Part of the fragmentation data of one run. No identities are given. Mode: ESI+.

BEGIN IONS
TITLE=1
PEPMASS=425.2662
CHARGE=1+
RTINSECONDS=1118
309.070 100
304.175 15
297.164 20
287.162 26
278.189 5
261.168 25
245.896 7
245.124 19
218.174 39
159.977 6
END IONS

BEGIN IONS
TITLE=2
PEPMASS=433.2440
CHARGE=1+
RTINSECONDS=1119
269.155 30
260.104 25
230.144 20
146.034 5
127.081 48
70.063 100
END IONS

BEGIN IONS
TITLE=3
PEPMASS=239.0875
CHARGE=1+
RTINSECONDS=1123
207.872 3
207.210 8
207.057 100
179.067 13
END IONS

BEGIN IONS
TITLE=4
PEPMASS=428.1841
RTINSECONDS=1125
311.702 4
222.024 12
134.035 13
120.081 100
END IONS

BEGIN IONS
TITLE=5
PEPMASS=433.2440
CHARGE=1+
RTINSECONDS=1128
231.071 10
229.156 85
205.089 52
200.037 5
186.230 9
181.060 100
173.094 13
155.076 14
128.049 6
127.086 93
END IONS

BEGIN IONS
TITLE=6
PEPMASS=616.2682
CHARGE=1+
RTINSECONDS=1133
572.279 12
529.208 3
451.199 46
396.159 6
283.108 4
237.131 27
233.083 12
219.058 31
186.101 54
186.003 5
185.098 100
184.090 27
127.030 66
120.081 6
55.058 7
END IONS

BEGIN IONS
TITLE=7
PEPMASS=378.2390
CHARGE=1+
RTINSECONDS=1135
258.140 54
255.104 20
230.160 65
215.091 19
190.085 95
189.072 16
184.111 51
177.081 27
176.066 73
164.067 100
163.061 7
162.088 36
159.078 8
136.033 15
124.040 9
110.054 27
75.042 35
69.068 59
END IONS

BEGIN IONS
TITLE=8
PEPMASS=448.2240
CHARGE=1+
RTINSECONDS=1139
294.107 13
285.171 7
188.069 14
146.872 2
146.057 3
122.094 5
121.062 100
120.084 12
105.065 23
93.072 10
77.038 9
73.041 12
END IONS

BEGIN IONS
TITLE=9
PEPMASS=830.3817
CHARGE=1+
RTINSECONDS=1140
830.383 4
665.350 11
665.292 13
500.215 100
422.177 4
335.408 6
335.131 67
264.095 10
186.110 19
END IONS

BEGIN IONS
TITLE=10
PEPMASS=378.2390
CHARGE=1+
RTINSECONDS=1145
316.149 53
258.139 35
230.161 67
216.135 39
215.093 27
202.081 73
201.127 59
190.081 89
178.079 74
176.067 55
164.113 36
164.072 82
159.072 91
156.105 32
148.082 27
136.038 71
125.068 32
69.069 100
END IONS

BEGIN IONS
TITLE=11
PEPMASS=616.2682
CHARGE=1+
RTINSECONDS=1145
573.586 9
527.264 25
510.313 10
420.945 9
353.897 11
293.042 17
281.301 9
275.090 24
273.116 9
244.186 8
243.097 4
219.070 20
186.105 75
185.099 100
184.092 42
157.067 7
127.031 44
60.082 24
END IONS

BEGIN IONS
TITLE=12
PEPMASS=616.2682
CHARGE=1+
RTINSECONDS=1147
449.182 22
325.192 28
321.773 11
315.077 13
311.153 36
293.051 45
241.073 50
233.082 34
191.098 24
186.106 51
185.857 11
185.094 100
184.089 63
150.092 18
127.035 33
113.014 92
82.048 18
69.066 23
END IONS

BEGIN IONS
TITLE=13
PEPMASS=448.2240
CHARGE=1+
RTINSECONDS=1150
285.170 5
242.838 6
229.151 4
187.108 24
169.097 4
151.825 3
148.073 33
138.088 3
128.044 31
122.089 7
121.064 100
120.082 74
105.107 5
105.068 36
103.054 11
77.042 8
70.948 7
70.066 8
END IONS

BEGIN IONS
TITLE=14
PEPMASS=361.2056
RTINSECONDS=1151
327.851 15
315.120 26
311.094 5
287.090 14
283.096 5
282.298 5
282.088 24
273.076 37
261.077 10
258.153 23
245.078 7
216.126 35
215.090 74
190.083 100
END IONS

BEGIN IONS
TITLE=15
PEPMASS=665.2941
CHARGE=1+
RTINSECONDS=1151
652.664 6
578.244 28
500.800 17
500.216 100
413.194 6
335.340 7
335.139 89
83.050 32
72.078 26
END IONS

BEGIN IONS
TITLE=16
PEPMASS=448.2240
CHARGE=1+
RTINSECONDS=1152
285.151 11
276.094 12
272.075 5
148.091 3
148.056 14
147.068 9
128.049 24
121.063 100
120.076 22
105.066 1
END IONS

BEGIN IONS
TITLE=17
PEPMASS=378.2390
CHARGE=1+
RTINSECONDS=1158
286.138 37
230.157 41
190.082 58
188.107 21
188.070 51
177.198 15
162.088 21
159.082 18
148.071 23
137.180 13
136.036 31
135.115 40
133.080 18
126.046 15
125.071 100
107.082 63
93.067 21
69.068 29
END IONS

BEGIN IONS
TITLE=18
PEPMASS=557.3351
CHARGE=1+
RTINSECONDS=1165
407.998 7
132.152 7
132.100 100
101.070 17
87.012 2
86.094 95
END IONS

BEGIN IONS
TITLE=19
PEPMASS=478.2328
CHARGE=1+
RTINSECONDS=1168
166.079 9
148.073 100
131.098 1
131.056 3
130.064 13
120.081 8
119.067 4
105.068 49
103.054 5
83.960 1
END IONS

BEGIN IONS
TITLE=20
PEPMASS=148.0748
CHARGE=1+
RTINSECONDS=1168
148.078 100
130.067 41
106.023 2
105.072 55
102.946 11
END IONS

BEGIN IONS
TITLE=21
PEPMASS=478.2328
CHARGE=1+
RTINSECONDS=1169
319.213 6
148.075 100
131.043 5
130.063 20
120.077 9
119.048 4
118.023 1
105.067 22
103.051 10
79.050 3
77.034 7
END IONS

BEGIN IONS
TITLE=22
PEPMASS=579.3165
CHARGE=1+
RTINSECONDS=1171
526.867 26
301.161 24
277.121 46
187.081 34
154.083 100
END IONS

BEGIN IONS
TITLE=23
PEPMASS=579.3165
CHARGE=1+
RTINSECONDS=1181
447.095 8
301.157 10
196.135 30
186.170 30
171.047 19
154.084 100
130.053 6
86.097 19
END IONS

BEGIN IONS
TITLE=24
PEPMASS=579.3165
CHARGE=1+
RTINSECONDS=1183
488.816 6
301.151 8
180.063 21
165.121 4
155.835 7
154.083 100
144.070 16
END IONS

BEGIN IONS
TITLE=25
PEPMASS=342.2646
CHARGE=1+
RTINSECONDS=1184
342.261 45
210.218 25
159.065 100
99.043 49
69.073 84
67.054 12
55.053 10
END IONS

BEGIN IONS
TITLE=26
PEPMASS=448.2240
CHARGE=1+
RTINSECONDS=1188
402.127 7
222.085 5
148.074 3
146.065 5
130.066 14
122.092 9
121.869 2
118.063 2
106.035 4
105.071 100
105.030 5
91.059 15
END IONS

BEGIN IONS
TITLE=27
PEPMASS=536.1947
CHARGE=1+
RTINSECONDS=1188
357.071 5
356.122 5
323.109 9
317.981 8
315.118 25
314.106 12
305.132 8
301.741 5
301.108 17
287.126 13
285.120 52
275.765 5
275.093 100
274.116 13
243.103 6
185.063 15
156.956 10
74.063 18
END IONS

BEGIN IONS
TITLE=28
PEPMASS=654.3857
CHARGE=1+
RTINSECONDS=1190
352.106 3
309.096 4
261.164 28
233.166 15
229.142 3
116.068 20
86.096 100
END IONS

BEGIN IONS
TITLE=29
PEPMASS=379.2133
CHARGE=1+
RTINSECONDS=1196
236.990 7
233.251 2
232.143 100
219.020 8
187.128 12
105.068 29
84.957 4
83.060 59
END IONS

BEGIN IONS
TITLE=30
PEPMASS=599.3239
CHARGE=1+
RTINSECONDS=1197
443.732 3
406.087 8
271.177 2
269.156 9
205.010 21
160.075 10
148.848 2
148.076 24
123.098 8
122.099 37
105.878 4
105.069 100
84.081 2
END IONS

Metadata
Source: Streptomyces sp.
Instrument: 6530A Q-TOF LC/MS
Run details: latitude and longitude as deposited: 18.06 N, 89.48 W; strain: KL118A
Project: Mexican Actinobacterial Isolates
